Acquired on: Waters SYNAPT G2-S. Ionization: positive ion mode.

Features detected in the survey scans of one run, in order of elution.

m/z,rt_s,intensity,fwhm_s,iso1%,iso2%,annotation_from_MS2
144.993,34,3.5e3,17,-,-,
170.093,37,5.7e4,12,-,-,
164.921,37,5.5e4,20,-,-,
130.087,37,1.5e4,12,-,-,
109.077,37,7.2e3,24,-,-,
144.103,42,4.5e6,13,8,-,
138.056,42,9.5e5,17,-,-,
114.067,42,1.6e5,20,-,-,
160.097,42,1.0e5,20,7,-,
166.085,42,5.8e4,17,-,-,
182.058,42,4.2e4,17,-,-,
118.087,42,9.1e3,52,-,-,
110.072,42,4.5e3,20,-,-,
137.071,42,4.2e3,20,-,-,
128.071,42,3.0e3,29,-,-,
366.108,42,2.8e3,20,-,-,
269.125,46,2.6e4,24,-,-,
156.077,46,7.0e3,24,-,-,
152.070,46,3.7e3,22,-,-,
177.103,46,3.7e3,12,-,-,
116.071,46,3.5e3,12,-,-,
314.085,46,2.7e3,12,-,-,
153.067,51,1.5e4,17,-,-,
267.059,51,9.0e3,13,-,-,
144.066,51,8.4e3,17,-,-,
130.050,51,5.0e3,20,-,-,
180.088,51,4.7e3,13,-,-,
150.078,51,3.7e3,32,-,-,
158.118,51,3.3e3,20,-,-,
204.086,51,2.7e3,13,-,-,
126.056,51,2.4e3,17,-,-,
164.071,51,2.4e3,25,-,-,
229.155,54,1.3e5,48,-,-,
215.016,54,6.1e4,17,7,-,
211.072,54,5.9e4,17,-,-,
137.046,54,1.3e4,12,-,-,
236.998,54,1.1e4,17,-,-,
201.956,54,1.1e4,20,-,-,
182.081,54,7.9e3,28,-,-,
152.033,54,5.8e3,20,-,-,
393.983,54,5.8e3,12,-,-,
290.135,54,5.5e3,20,-,-,
142.087,54,5.3e3,20,-,-,
124.076,54,5.1e3,25,-,-,
226.119,54,3.4e3,12,-,-,
226.069,54,2.7e3,17,-,-,
132.988,54,2.5e3,20,-,-,
193.098,59,4.8e5,15,9,-,
166.073,59,7.3e4,15,7,-,C6H8N5O+
367.150,59,3.0e4,20,18,-,
134.061,59,8.5e3,15,-,-,
153.041,59,5.2e3,15,-,-,
149.046,59,4.6e3,24,-,-,
230.139,59,3.6e3,17,-,-,
209.092,59,3.0e3,15,-,-,
230.187,59,2.9e3,15,-,-,
163.123,63,7.1e4,20,-,-,
132.081,63,3.1e4,12,8,-,
167.057,63,2.5e4,20,-,-,
160.109,63,1.7e4,12,-,-,
130.066,63,1.5e4,17,12,-,
220.119,63,1.3e4,20,-,-,
146.082,63,1.2e4,12,-,-,
136.076,63,8.9e3,17,-,-,
235.119,63,7.4e3,20,-,-,
262.129,63,6.3e3,20,-,-,
106.066,63,5.8e3,17,-,-,
165.055,63,5.3e3,17,-,-,
117.058,63,5.0e3,12,-,-,
123.045,63,5.0e3,17,-,-,
119.050,63,4.8e3,17,-,-,
120.081,63,4.1e3,17,-,-,
110.035,63,3.8e3,20,-,-,
383.095,63,3.7e3,20,-,-,
184.059,63,3.7e3,25,-,-,
202.119,63,3.4e3,17,-,-,
147.045,63,3.4e3,20,-,-,
184.108,63,3.3e3,20,-,-,
136.932,63,3.2e3,57,-,-,
230.113,63,3.1e3,25,-,-,
190.017,63,2.5e3,24,-,-,
122.097,66,1.4e4,12,-,-,
325.053,66,1.3e4,15,13,-,
163.087,66,1.2e4,15,-,-,
284.020,66,8.0e3,24,-,-,
127.040,66,7.4e3,15,-,-,
262.038,66,7.0e3,15,-,-,
216.033,66,6.6e3,24,-,-,
110.061,66,6.6e3,20,-,-,
344.059,66,6.2e3,15,-,-,
199.022,66,5.2e3,20,-,-,
303.071,66,4.2e3,15,-,-,
149.022,66,3.9e3,23,-,-,
306.002,66,3.7e3,12,-,-,
245.064,66,3.6e3,15,-,-,
204.064,66,3.4e3,24,-,-,
202.144,66,3.4e3,24,-,-,
116.108,66,3.2e3,17,-,-,
353.084,66,3.2e3,20,-,-,
231.084,71,2.5e4,16,9,-,
